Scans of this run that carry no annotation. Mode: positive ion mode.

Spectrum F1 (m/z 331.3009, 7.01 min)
99.0648 (96%)
145.1013 (58%)
158.9612 (75%)
161.0936 (67%)
164.0872 (70%)
169.8641 (64%)
176.1022 (40%)
211.0887 (60%)
219.2169 (43%)
237.2118 (61%)
291.0332 (45%)
293.2111 (59%)
307.2045 (45%)
307.9471 (38%)
312.1826 (62%)
314.2795 (62%)
329.1938 (65%)
329.2575 (100%)

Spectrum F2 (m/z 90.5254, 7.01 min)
79.0178 (33%)
85.5203 (100%)
85.5534 (10%)
88.0235 (72%)
90.5237 (48%)

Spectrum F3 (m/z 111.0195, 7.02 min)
79.0160 (76%)
97.0098 (82%)
97.0236 (72%)
98.9559 (68%)
100.0128 (100%)
101.0132 (47%)
107.0096 (84%)
109.0199 (58%)

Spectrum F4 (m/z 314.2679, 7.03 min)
76.0430 (78%)
77.0423 (46%)
91.0541 (63%)
97.9913 (46%)
150.0590 (44%)
154.9985 (84%)
216.0681 (47%)
221.2475 (55%)
239.2387 (100%)
240.2618 (67%)
244.9776 (55%)
269.9620 (57%)
277.2518 (45%)
294.1376 (63%)
296.2655 (46%)
297.2517 (87%)
297.9033 (78%)
312.1404 (46%)

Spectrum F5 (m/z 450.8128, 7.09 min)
142.9398 (64%)
144.0805 (74%)
151.1250 (60%)
188.0995 (64%)
210.1136 (80%)
219.1236 (62%)
235.1008 (58%)
241.1901 (58%)
270.7759 (78%)
277.0168 (57%)
280.2089 (60%)
331.1913 (79%)
340.2093 (71%)
351.2069 (100%)
351.7007 (75%)
369.2841 (72%)
426.2068 (73%)
442.2967 (97%)

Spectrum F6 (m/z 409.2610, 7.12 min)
82.0270 (31%)
82.9442 (25%)
151.9743 (23%)
154.1212 (22%)
164.0999 (40%)
166.0871 (36%)
175.1485 (29%)
181.0912 (30%)
186.1581 (27%)
209.0891 (34%)
249.0454 (29%)
264.1213 (28%)
334.2372 (25%)
358.2626 (27%)
371.2542 (29%)
389.2551 (30%)
407.3040 (30%)
409.2633 (100%)

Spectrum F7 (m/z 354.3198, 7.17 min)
77.0058 (55%)
99.0629 (47%)
127.0918 (46%)
133.0955 (55%)
147.0813 (47%)
167.0751 (36%)
173.1288 (36%)
174.9961 (58%)
201.0645 (60%)
216.9312 (55%)
226.0996 (35%)
255.0292 (51%)
313.2128 (51%)
314.2868 (53%)
320.9186 (35%)
328.9777 (52%)
331.3029 (100%)
332.3037 (53%)

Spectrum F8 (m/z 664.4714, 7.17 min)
145.0487 (11%)
145.1038 (14%)
160.9752 (13%)
167.1085 (11%)
186.1094 (11%)
210.1138 (11%)
229.1799 (11%)
291.2301 (13%)
318.2214 (11%)
331.1989 (12%)
399.3090 (13%)
404.2499 (12%)
409.2011 (11%)
445.1185 (12%)
500.3854 (12%)
650.4451 (11%)
662.4368 (13%)
664.4670 (100%)

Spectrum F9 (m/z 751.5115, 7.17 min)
135.0797 (42%)
146.0897 (45%)
183.0683 (51%)
234.8878 (42%)
251.1961 (43%)
315.1755 (40%)
315.8217 (35%)
403.3152 (44%)
420.1061 (47%)
483.1189 (36%)
525.1508 (37%)
551.3262 (37%)
556.8619 (40%)
562.7364 (36%)
617.0239 (40%)
619.3964 (46%)
748.5714 (47%)
751.5152 (100%)

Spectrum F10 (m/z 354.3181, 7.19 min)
100.0625 (53%)
193.1249 (63%)
240.0862 (68%)
288.8499 (73%)
304.1599 (100%)
308.8757 (65%)
311.2805 (62%)
313.3322 (54%)
321.1926 (58%)
326.9290 (53%)
331.3022 (64%)
331.3578 (54%)
332.3082 (54%)
337.2021 (64%)
349.8058 (62%)
351.2163 (59%)
351.3131 (55%)
354.3148 (77%)

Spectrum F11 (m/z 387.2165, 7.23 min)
80.9485 (9%)
129.0647 (8%)
142.9945 (8%)
148.9877 (100%)
167.0014 (9%)
171.1359 (8%)
223.9880 (10%)
233.0023 (9%)
244.0791 (10%)
268.1620 (8%)
274.1819 (9%)
297.1454 (9%)
337.2385 (7%)
338.2943 (8%)
367.2622 (8%)
373.2254 (9%)
385.2530 (9%)
387.2108 (23%)

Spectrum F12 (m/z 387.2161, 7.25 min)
148.9876 (100%)
154.0915 (8%)
155.1024 (15%)
166.9989 (19%)
171.0267 (11%)
187.1547 (9%)
280.8448 (10%)
310.2746 (10%)
311.3435 (16%)
332.1180 (10%)
345.2954 (12%)
355.3598 (9%)
357.2022 (9%)
367.3764 (14%)
370.4577 (10%)
372.6841 (7%)
385.2647 (12%)
387.2170 (32%)

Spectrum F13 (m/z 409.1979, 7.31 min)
103.0917 (2%)
217.9364 (5%)
225.0694 (8%)
239.2430 (9%)
252.9507 (8%)
283.2654 (8%)
344.0039 (6%)
350.2111 (6%)
365.7477 (11%)
367.2052 (8%)
371.1201 (6%)
381.2021 (7%)
390.0163 (9%)
393.1909 (8%)
393.2777 (7%)
395.3145 (8%)
402.2257 (9%)
409.1966 (100%)

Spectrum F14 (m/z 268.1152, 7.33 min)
95.0909 (65%)
101.0572 (43%)
112.1198 (52%)
114.0498 (57%)
115.1394 (52%)
133.1000 (49%)
137.1274 (20%)
164.0821 (50%)
172.0928 (100%)
186.1117 (53%)
187.1086 (59%)
225.2156 (29%)
229.2460 (34%)
244.2066 (56%)
259.0255 (48%)
263.0885 (46%)
268.1169 (62%)

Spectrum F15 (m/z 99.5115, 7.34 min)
77.3550 (9%)
80.9396 (31%)
91.5061 (29%)
97.0099 (100%)

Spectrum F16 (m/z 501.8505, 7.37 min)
89.0588 (65%)
102.0689 (59%)
133.0839 (51%)
139.1555 (53%)
166.0871 (50%)
188.1060 (86%)
246.1146 (54%)
254.1455 (74%)
308.7220 (54%)
368.1887 (52%)
377.2050 (54%)
463.2240 (53%)
483.3763 (60%)
491.8616 (49%)
493.3313 (91%)
493.4544 (53%)
499.3628 (100%)
501.8462 (87%)

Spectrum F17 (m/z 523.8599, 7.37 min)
84.0905 (65%)
89.0657 (56%)
99.1142 (51%)
141.1724 (48%)
192.0242 (49%)
232.1263 (55%)
247.1886 (50%)
267.1604 (47%)
352.2491 (52%)
377.3269 (47%)
381.3290 (99%)
396.2835 (48%)
413.2926 (54%)
516.8424 (56%)
519.0049 (49%)
521.3580 (100%)
522.2503 (52%)
523.8666 (77%)

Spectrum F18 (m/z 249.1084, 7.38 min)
162.9103 (45%)
165.0818 (36%)
189.0497 (32%)
205.9305 (28%)
232.1354 (39%)
235.1192 (60%)
249.1051 (100%)

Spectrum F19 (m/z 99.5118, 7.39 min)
79.0142 (55%)
81.0719 (43%)
88.0014 (100%)
89.0244 (61%)
91.0047 (62%)
97.0118 (77%)
97.0301 (76%)
98.0050 (46%)

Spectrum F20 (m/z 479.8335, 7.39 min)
83.0510 (61%)
133.0847 (100%)
141.0235 (54%)
155.1074 (58%)
188.0996 (90%)
199.1222 (54%)
241.0604 (52%)
276.2265 (61%)
283.1715 (66%)
330.2440 (58%)
368.0740 (57%)
373.2151 (97%)
373.3828 (53%)
396.1724 (60%)
405.2171 (61%)
468.8457 (54%)
469.3356 (83%)
471.3188 (72%)

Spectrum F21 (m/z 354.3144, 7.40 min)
90.0533 (80%)
95.0152 (59%)
113.0710 (61%)
158.9660 (35%)
197.1317 (76%)
213.1411 (96%)
216.0855 (78%)
222.0524 (87%)
234.0686 (26%)
254.0995 (91%)
281.2379 (57%)
295.2798 (98%)
310.1275 (83%)
328.9303 (76%)
331.2273 (65%)
331.3041 (81%)
332.3027 (100%)
338.3308 (57%)

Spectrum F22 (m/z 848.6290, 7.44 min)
85.0998 (25%)
89.0627 (32%)
141.0803 (29%)
171.0996 (28%)
175.0959 (28%)
177.1140 (29%)
177.8820 (43%)
177.9616 (25%)
189.0798 (36%)
223.1469 (24%)
252.1262 (28%)
295.2092 (28%)
378.2735 (24%)
407.2929 (24%)
438.8701 (28%)
832.6239 (28%)
845.4900 (29%)
848.6306 (100%)

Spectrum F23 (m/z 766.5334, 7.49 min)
253.1562 (12%)
254.1028 (12%)
289.1642 (11%)
290.2164 (11%)
337.1181 (11%)
339.2604 (14%)
345.1884 (12%)
354.3040 (12%)
409.2691 (11%)
451.2921 (11%)
467.9121 (11%)
471.2852 (11%)
543.4424 (12%)
689.8232 (12%)
703.2593 (11%)
711.4489 (11%)
762.6140 (10%)
766.5322 (100%)

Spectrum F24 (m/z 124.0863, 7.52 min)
123.0435 (5%)
123.0898 (12%)
123.1207 (26%)
123.9714 (11%)
124.0358 (16%)
124.0864 (100%)

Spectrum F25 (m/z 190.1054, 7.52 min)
93.0663 (35%)
103.0776 (34%)
111.0467 (38%)
117.8449 (5%)
121.9764 (49%)
129.0399 (29%)
129.8496 (16%)
130.0832 (75%)
131.0962 (35%)
148.0761 (14%)
149.0841 (23%)
154.9639 (27%)
160.0960 (43%)
163.0651 (31%)
173.0815 (28%)
190.1080 (100%)

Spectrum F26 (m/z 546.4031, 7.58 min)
145.9670 (3%)
148.0857 (3%)
191.0392 (5%)
249.9843 (3%)
265.1400 (3%)
284.2632 (3%)
316.3621 (3%)
329.2046 (3%)
331.2094 (3%)
402.2615 (3%)
413.2359 (4%)
416.3169 (3%)
508.9727 (3%)
516.6525 (4%)
526.4768 (4%)
543.9430 (3%)
544.3215 (4%)
546.4066 (100%)

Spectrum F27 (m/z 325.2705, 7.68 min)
101.0732 (17%)
125.0250 (5%)
137.1321 (16%)
146.0727 (14%)
147.1221 (19%)
158.1476 (9%)
164.0745 (10%)
188.1461 (15%)
238.9203 (12%)
250.1069 (10%)
267.2839 (11%)
276.8813 (9%)
285.2719 (10%)
287.0081 (16%)
291.2672 (13%)
303.1830 (10%)
304.6801 (15%)
325.2698 (100%)

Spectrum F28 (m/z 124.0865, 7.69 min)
107.0549 (8%)
124.0860 (100%)

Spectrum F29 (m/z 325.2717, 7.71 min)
144.1688 (48%)
166.0870 (60%)
177.1113 (56%)
241.2210 (96%)
242.8849 (40%)
244.8468 (58%)
263.2432 (45%)
264.1923 (25%)
266.0988 (57%)
269.1003 (74%)
285.2784 (55%)
302.8056 (8%)
303.3109 (49%)
315.0974 (66%)
322.8334 (43%)
325.2692 (100%)

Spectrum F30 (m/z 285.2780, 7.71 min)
89.0563 (75%)
101.0572 (78%)
103.0776 (54%)
121.0975 (54%)
125.1316 (78%)
136.0864 (66%)
163.1336 (100%)
167.0903 (57%)
182.8637 (68%)
183.1165 (80%)
202.0945 (77%)
218.9147 (88%)
223.1409 (83%)
228.0915 (71%)
245.0242 (63%)
261.8967 (51%)
269.2602 (82%)
285.2755 (62%)

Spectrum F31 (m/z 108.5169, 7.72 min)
86.5029 (49%)
95.5081 (60%)
97.0314 (43%)
98.0127 (100%)
108.5202 (43%)

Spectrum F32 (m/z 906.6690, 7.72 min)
177.1092 (44%)
205.0841 (42%)
247.1322 (28%)
254.1503 (41%)
353.9111 (33%)
423.2079 (29%)
444.1581 (43%)
488.2616 (31%)
588.7732 (31%)
647.3401 (32%)
680.4310 (33%)
724.3221 (42%)
827.5206 (29%)
834.6841 (31%)
880.3243 (30%)
880.7962 (30%)
904.5831 (34%)
906.6755 (100%)

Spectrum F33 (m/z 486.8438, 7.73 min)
85.0998 (59%)
89.0619 (53%)
134.0235 (74%)
217.9510 (59%)
239.1076 (61%)
253.0866 (60%)
254.1164 (76%)
276.1605 (54%)
294.1716 (94%)
297.2516 (51%)
367.7729 (79%)
373.2754 (53%)
373.7210 (67%)
428.0720 (51%)
453.2578 (61%)
478.3369 (59%)
485.2354 (57%)
486.8394 (100%)

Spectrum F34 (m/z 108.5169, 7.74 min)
86.5029 (49%)
97.5156 (51%)
98.0089 (100%)
98.5084 (50%)
100.5064 (62%)
105.3973 (31%)

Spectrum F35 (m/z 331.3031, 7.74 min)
128.1494 (33%)
129.0737 (26%)
147.0835 (26%)
149.0622 (39%)
162.9990 (33%)
171.1073 (45%)
172.1099 (41%)
200.8839 (30%)
201.8656 (51%)
215.1923 (42%)
217.0656 (60%)
284.8063 (30%)
287.0854 (37%)
295.3149 (68%)
313.2053 (39%)
329.1575 (34%)
329.2008 (25%)
331.3073 (100%)

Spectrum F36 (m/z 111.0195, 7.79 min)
88.0051 (57%)
88.0201 (45%)
92.9474 (40%)
97.0112 (100%)
100.0127 (60%)
106.0166 (55%)
107.0137 (68%)
109.0178 (44%)
111.0174 (50%)

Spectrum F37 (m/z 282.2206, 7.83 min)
128.9789 (8%)
134.0925 (7%)
135.1165 (11%)
141.1629 (8%)
170.0999 (10%)
186.1119 (8%)
200.1272 (15%)
210.1049 (16%)
210.1280 (11%)
213.1907 (7%)
223.0934 (11%)
229.9567 (13%)
239.0093 (13%)
239.9044 (10%)
242.2440 (8%)
265.2467 (13%)
280.2122 (10%)
282.2199 (100%)

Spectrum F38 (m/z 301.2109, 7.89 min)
80.0567 (15%)
95.0830 (23%)
98.1054 (13%)
109.1049 (10%)
117.0928 (11%)
131.0915 (10%)
147.1316 (10%)
151.0614 (13%)
193.1192 (10%)
215.8868 (11%)
218.1212 (10%)
239.2305 (11%)
240.2411 (10%)
258.2495 (16%)
259.2569 (13%)
276.2667 (22%)
285.2761 (15%)
301.2112 (100%)

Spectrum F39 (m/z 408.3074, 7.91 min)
109.9308 (27%)
115.9506 (30%)
164.9387 (36%)
181.1178 (26%)
211.1116 (28%)
221.1779 (31%)
236.1626 (29%)
250.1759 (100%)
251.1830 (41%)
253.1750 (26%)
266.1733 (27%)
299.2118 (35%)
349.0437 (33%)
361.3166 (25%)
374.2014 (32%)
391.4031 (29%)
392.2137 (36%)
406.3289 (33%)

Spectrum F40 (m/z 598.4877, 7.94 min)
117.0886 (78%)
133.0852 (59%)
140.0644 (72%)
144.1044 (57%)
177.1154 (53%)
179.1037 (55%)
255.1273 (49%)
342.7808 (46%)
377.2109 (46%)
417.2096 (47%)
473.2637 (46%)
482.4282 (46%)
581.4479 (52%)
582.4810 (50%)
583.4553 (52%)
592.9144 (53%)
595.4232 (100%)
598.4814 (63%)

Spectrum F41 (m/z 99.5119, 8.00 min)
80.9414 (58%)
81.0272 (56%)
97.0118 (53%)
97.0294 (41%)
98.0090 (100%)

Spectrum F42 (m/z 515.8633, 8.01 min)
125.0939 (47%)
133.0887 (50%)
199.0595 (41%)
212.0892 (44%)
227.1258 (67%)
245.1345 (62%)
254.1408 (45%)
259.1726 (51%)
298.1606 (49%)
313.2843 (100%)
320.1780 (47%)
330.1718 (48%)
384.7304 (47%)
459.3428 (83%)
505.3553 (45%)
507.3412 (65%)
507.8432 (57%)
513.6790 (51%)

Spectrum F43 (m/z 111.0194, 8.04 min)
88.0069 (97%)
97.0078 (95%)
98.0030 (93%)
100.0126 (100%)
101.0091 (61%)
101.0991 (21%)

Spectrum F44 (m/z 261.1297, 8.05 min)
132.9874 (24%)
149.0087 (23%)
165.1557 (32%)
186.1118 (44%)
191.1050 (36%)
200.1266 (29%)
208.9940 (38%)
209.2527 (25%)
220.0926 (34%)
246.1361 (47%)
261.1270 (100%)

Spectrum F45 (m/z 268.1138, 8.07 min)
97.1057 (50%)
101.0591 (34%)
172.0993 (54%)
173.1022 (26%)
174.0923 (40%)
186.1098 (100%)
187.1084 (40%)
187.1274 (41%)
189.9936 (37%)
211.0914 (28%)
211.9529 (4%)
212.1324 (7%)
225.1198 (31%)
228.8666 (50%)
251.1924 (36%)
266.1797 (32%)
268.1121 (87%)

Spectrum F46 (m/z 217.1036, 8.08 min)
80.9502 (24%)
112.0754 (19%)
115.9641 (27%)
151.9349 (21%)
158.0778 (38%)
159.0662 (29%)
177.1164 (21%)
181.0937 (28%)
184.0645 (27%)
201.1064 (17%)
217.1052 (100%)

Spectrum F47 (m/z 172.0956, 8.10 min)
113.9392 (38%)
140.9526 (61%)
143.9778 (39%)
148.9795 (47%)
152.9682 (50%)
155.0751 (37%)
163.0395 (62%)
172.0962 (100%)

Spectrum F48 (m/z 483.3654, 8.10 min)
125.0937 (36%)
141.1509 (43%)
163.1207 (46%)
172.1254 (52%)
185.0475 (36%)
234.0836 (40%)
248.0140 (41%)
254.0980 (48%)
301.2093 (47%)
305.2525 (45%)
351.8158 (31%)
362.7726 (46%)
407.3485 (33%)
414.2301 (34%)
423.3425 (31%)
467.1679 (31%)
481.2507 (62%)
483.3664 (100%)

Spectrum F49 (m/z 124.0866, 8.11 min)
109.0903 (9%)
124.0863 (100%)

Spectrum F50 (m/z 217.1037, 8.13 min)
87.0435 (24%)
133.9289 (19%)
134.9223 (15%)
156.9920 (7%)
158.0798 (4%)
192.9643 (20%)
198.0145 (26%)
201.1148 (29%)
217.1033 (100%)

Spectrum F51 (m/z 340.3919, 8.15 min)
114.0901 (22%)
124.1152 (15%)
126.0963 (21%)
162.0765 (26%)
162.9051 (17%)
163.0751 (20%)
216.9308 (24%)
224.2081 (17%)
229.1645 (20%)
241.1653 (17%)
257.2463 (24%)
258.2452 (26%)
299.2014 (19%)
307.1972 (20%)
318.9980 (26%)
325.1520 (38%)
338.2393 (16%)
340.3935 (100%)

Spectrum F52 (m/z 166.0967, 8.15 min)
124.0882 (44%)
125.0699 (32%)
125.0938 (44%)
148.9408 (29%)
150.0600 (42%)
166.0950 (100%)

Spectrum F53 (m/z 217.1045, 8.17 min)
133.9361 (29%)
158.0836 (41%)
174.9539 (20%)
176.0837 (15%)
191.1135 (28%)
198.0848 (28%)
217.1060 (100%)

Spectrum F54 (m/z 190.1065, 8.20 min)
87.0428 (44%)
105.9532 (23%)
130.0867 (32%)
131.0870 (19%)
137.9620 (18%)
148.0833 (29%)
148.9409 (21%)
165.9641 (33%)
172.0813 (28%)
173.0831 (20%)
190.1041 (100%)

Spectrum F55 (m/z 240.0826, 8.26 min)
95.0811 (29%)
115.9620 (26%)
135.0749 (37%)
139.0756 (35%)
158.0804 (100%)
159.0086 (15%)
172.0916 (62%)
172.1385 (43%)
173.0971 (28%)
173.1311 (46%)
186.2203 (45%)
189.2437 (48%)
203.0224 (22%)
240.0838 (30%)

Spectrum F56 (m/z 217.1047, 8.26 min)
80.9485 (21%)
82.8989 (23%)
90.9800 (34%)
133.0700 (34%)
144.9743 (25%)
149.1058 (19%)
158.0801 (23%)
158.1025 (34%)
160.0883 (20%)
172.0968 (32%)
174.9511 (5%)
175.0510 (21%)
203.1414 (42%)
217.1021 (100%)

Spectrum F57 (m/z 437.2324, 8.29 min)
107.9680 (25%)
128.9676 (15%)
133.0862 (25%)
173.0501 (22%)
195.1280 (27%)
215.0845 (19%)
245.1487 (12%)
251.0509 (18%)
313.1703 (20%)
394.2480 (14%)
419.3752 (60%)
419.4255 (14%)
420.3816 (40%)
420.4421 (23%)
421.8269 (26%)
434.7817 (16%)
435.2212 (22%)
437.2326 (100%)

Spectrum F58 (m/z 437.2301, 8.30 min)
97.0980 (7%)
107.0673 (15%)
133.0944 (18%)
150.0931 (7%)
194.1456 (7%)
195.1242 (12%)
272.0598 (8%)
278.9625 (8%)
280.9016 (6%)
296.2143 (8%)
297.0873 (7%)
357.3302 (8%)
375.3409 (6%)
419.3730 (31%)
419.4430 (9%)
420.3674 (13%)
435.2961 (8%)
437.2317 (100%)

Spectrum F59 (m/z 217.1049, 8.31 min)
156.9948 (26%)
158.0815 (53%)
159.0890 (34%)
159.1317 (25%)
171.0944 (25%)
173.0946 (27%)
175.1038 (25%)
177.1273 (20%)
217.1043 (100%)

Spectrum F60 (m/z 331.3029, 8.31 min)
113.0965 (100%)
117.0693 (48%)
147.0860 (58%)
148.0823 (70%)
163.0855 (57%)
195.1441 (73%)
204.9561 (39%)
212.1182 (53%)
245.0897 (57%)
251.2778 (30%)
272.1484 (55%)
284.8233 (45%)
294.2775 (40%)
295.1819 (42%)
313.2883 (49%)
314.2971 (42%)
327.2563 (34%)
329.1866 (59%)

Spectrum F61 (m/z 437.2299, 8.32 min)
113.0923 (7%)
117.0844 (5%)
133.0839 (9%)
195.1191 (8%)
196.9701 (7%)
203.0170 (6%)
208.0957 (8%)
230.1408 (8%)
246.0897 (7%)
266.0602 (7%)
283.0948 (5%)
399.2134 (5%)
402.3534 (7%)
419.3721 (13%)
420.3341 (6%)
420.3736 (11%)
435.3364 (6%)
437.2302 (100%)

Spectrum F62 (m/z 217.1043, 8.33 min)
87.0418 (16%)
151.9400 (21%)
159.1492 (26%)
174.9600 (14%)
177.0849 (15%)
181.1234 (14%)
195.9558 (14%)
200.0931 (15%)
201.1095 (18%)
214.8543 (24%)
217.1033 (100%)

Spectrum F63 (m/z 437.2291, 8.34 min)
111.1200 (6%)
159.1216 (6%)
195.1286 (5%)
199.2083 (5%)
241.1315 (6%)
257.2273 (9%)
267.1409 (5%)
268.1133 (5%)
294.1410 (5%)
343.8011 (5%)
372.1893 (5%)
392.2848 (5%)
393.3052 (5%)
400.0120 (5%)
402.1898 (7%)
419.3714 (12%)
435.2036 (5%)
437.2325 (100%)

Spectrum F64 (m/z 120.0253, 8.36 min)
96.8239 (5%)
99.5138 (100%)
99.7346 (11%)
100.2634 (9%)
100.5084 (40%)
108.5142 (52%)
109.5165 (42%)
111.0153 (21%)
114.9794 (47%)
118.2855 (9%)

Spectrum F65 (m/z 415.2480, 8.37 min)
109.0987 (23%)
115.0753 (19%)
141.0707 (22%)
148.9885 (100%)
149.0452 (24%)
150.9842 (27%)
166.9960 (46%)
187.1139 (30%)
191.1353 (32%)
218.2063 (29%)
279.0287 (21%)
311.2172 (26%)
381.9396 (20%)
386.3110 (33%)
413.1415 (23%)
413.2899 (26%)
413.3246 (22%)
415.2474 (52%)

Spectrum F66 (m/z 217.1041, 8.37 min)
80.9449 (11%)
133.9291 (24%)
134.0671 (30%)
158.0725 (21%)
172.0994 (21%)
173.0631 (17%)
174.9511 (8%)
177.9880 (23%)
183.2267 (13%)
217.1056 (100%)

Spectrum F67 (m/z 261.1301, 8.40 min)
152.1041 (14%)
172.0994 (13%)
175.1010 (19%)
186.0874 (12%)
190.0951 (17%)
206.0959 (17%)
228.8937 (8%)
261.1282 (100%)

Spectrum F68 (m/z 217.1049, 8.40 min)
80.9503 (17%)
98.0759 (16%)
101.0072 (2%)
133.9314 (13%)
151.9398 (15%)
153.9361 (12%)
158.0817 (30%)
158.1100 (19%)
159.0613 (9%)
160.0708 (9%)
194.9662 (14%)
200.1154 (23%)
206.1130 (17%)
217.1036 (100%)

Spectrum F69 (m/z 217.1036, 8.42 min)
90.9782 (27%)
95.0831 (27%)
101.0572 (27%)
112.9675 (21%)
133.9268 (18%)
143.0207 (33%)
172.0943 (16%)
174.9512 (19%)
176.9553 (15%)
196.1200 (3%)
201.0926 (19%)
204.1060 (24%)
217.1037 (100%)

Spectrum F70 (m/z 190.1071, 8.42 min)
87.0431 (40%)
89.9044 (16%)
130.0840 (35%)
132.9899 (25%)
147.0956 (14%)
148.0885 (26%)
149.1011 (14%)
154.9713 (11%)
171.1048 (10%)
172.0865 (22%)
183.9676 (23%)
190.1035 (100%)

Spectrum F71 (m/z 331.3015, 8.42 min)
99.0707 (27%)
117.0392 (35%)
127.0917 (28%)
151.1495 (32%)
163.0499 (49%)
188.0724 (36%)
199.9918 (37%)
218.8707 (32%)
272.1614 (41%)
279.1650 (36%)
287.1934 (30%)
289.1506 (39%)
313.1985 (42%)
313.2946 (67%)
315.2881 (29%)
329.1967 (35%)
329.2018 (29%)
331.3003 (100%)

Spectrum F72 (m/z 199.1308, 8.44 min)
123.0876 (33%)
128.1045 (22%)
146.9582 (29%)
156.9773 (15%)
171.9692 (29%)
177.9483 (22%)
199.1304 (100%)

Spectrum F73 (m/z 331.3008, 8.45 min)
105.0304 (47%)
107.0508 (54%)
111.0635 (58%)
111.1138 (60%)
149.0550 (41%)
164.1152 (42%)
183.0924 (48%)
214.1003 (61%)
246.0866 (38%)
248.2399 (60%)
261.2249 (40%)
265.1465 (49%)
289.2589 (45%)
303.0376 (75%)
310.0192 (45%)
313.2864 (44%)
329.2444 (100%)
331.3002 (52%)

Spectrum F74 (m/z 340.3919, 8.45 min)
100.0804 (25%)
106.9973 (3%)
131.1213 (29%)
147.1221 (18%)
204.0009 (16%)
213.0747 (36%)
227.1019 (17%)
242.2565 (32%)
262.8596 (44%)
285.1421 (30%)
293.2792 (19%)
320.2955 (16%)
340.3917 (100%)

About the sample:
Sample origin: Homo sapiens
Mass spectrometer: maXis
Method: C18 positive ESI, maXis Q-TOF
Material: skin swab, Foot
Time: week 0
Treatment: personal products before study
Clinical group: healthy
Study: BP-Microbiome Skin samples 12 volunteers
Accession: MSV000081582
